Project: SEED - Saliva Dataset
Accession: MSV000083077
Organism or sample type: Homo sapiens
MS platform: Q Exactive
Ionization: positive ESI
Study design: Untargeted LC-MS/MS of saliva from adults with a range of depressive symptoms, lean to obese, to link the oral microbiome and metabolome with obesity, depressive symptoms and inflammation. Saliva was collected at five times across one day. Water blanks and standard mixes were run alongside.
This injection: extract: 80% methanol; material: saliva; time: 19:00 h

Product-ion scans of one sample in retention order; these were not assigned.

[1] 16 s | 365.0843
<x>347.0948 305.0834 219.8882 219.0473 214.8500 212.8533 203.0514 196.8780 180.9038 164.9298 138.0538 112.8958 91.9099 70.0654</x>
<intensity>0.08 0.08 0.08 0.10 0.16 0.62 0.14 1.00 0.26 0.06 0.07 0.42 0.07 0.28</intensity>

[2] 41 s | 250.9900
<x>233.0117 232.0067 224.0006 214.9637 209.9848 208.0055 197.0137 196.9529 196.0056 195.9696 193.9899 185.9851 182.9741 168.9587 167.9741 164.9871 149.9850 134.0600 131.9745 108.0444 72.9373 55.9349</x>
<intensity>0.05 0.08 0.89 0.32 0.14 0.71 0.05 0.23 0.15 0.20 0.16 0.10 0.12 0.27 0.19 0.04 0.21 1.00 0.36 0.24 0.11 0.14</intensity>

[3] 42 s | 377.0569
<x>262.0144 244.0045 226.0390 225.9940 208.0286 196.0594 178.0494 171.0608 155.0812 134.0601 85.0287 70.0654</x>
<intensity>0.27 1.00 0.35 0.10 0.48 0.06 0.05 0.04 0.04 0.06 0.05 0.35</intensity>

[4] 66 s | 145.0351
<x>122.0192 97.0076 84.9598</x>
<intensity>1.00 0.08 0.11</intensity>

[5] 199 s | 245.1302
<x>245.1312 189.0684 188.0649 171.0579 170.0544 57.0703</x>
<intensity>0.05 0.06 0.17 0.28 1.00 0.05</intensity>

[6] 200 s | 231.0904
<x>231.0902 213.0790 210.9209 192.9108 116.9542 84.9599 72.9895 72.9679 64.0101 51.9325 51.0727</x>
<intensity>1.00 0.49 0.15 0.33 0.06 0.55 0.06 0.06 0.07 0.06 0.05</intensity>

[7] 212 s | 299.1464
<x>299.1459 258.2871 154.0417 135.0804 91.9118</x>
<intensity>1.00 0.05 0.05 0.25 0.09</intensity>

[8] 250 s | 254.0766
<x>254.0770 250.0932 236.0660 232.0814 231.0609 222.2709 211.0876 209.0658 133.0649 125.9709 122.0194 113.8548 84.0017 79.0803 67.0638</x>
<intensity>1.00 0.05 0.18 0.06 0.50 0.03 0.04 0.04 0.77 0.04 0.04 0.03 0.03 0.03 0.03</intensity>

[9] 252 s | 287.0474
<x>264.0324 246.0206 241.1329 240.9086 223.8025 211.0049 179.0155 164.8777 130.9007 121.0647 109.0653 91.9507</x>
<intensity>0.30 0.27 0.24 0.09 0.07 0.11 0.07 0.06 0.06 1.00 0.09 0.07</intensity>

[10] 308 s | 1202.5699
<x>555.4316 199.0962 191.0910 173.0811 159.0645 156.0737 155.0703 141.0544 127.0753 127.0393 125.0596 111.0439 109.0283 99.0440 95.0490 87.0443 85.0284</x>
<intensity>0.04 0.17 0.04 0.11 0.05 0.04 1.00 0.26 0.05 0.04 0.05 0.04 0.17 0.18 0.07 0.05 0.04</intensity>

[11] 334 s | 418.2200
<x>121.0922 120.0889 119.0856</x>
<intensity>0.18 0.71 1.00</intensity>

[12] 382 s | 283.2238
<x>283.2234 95.0859 89.0599 71.0857 67.0547 57.0703 55.9836</x>
<intensity>1.00 0.07 0.11 0.06 0.05 0.06 0.05</intensity>
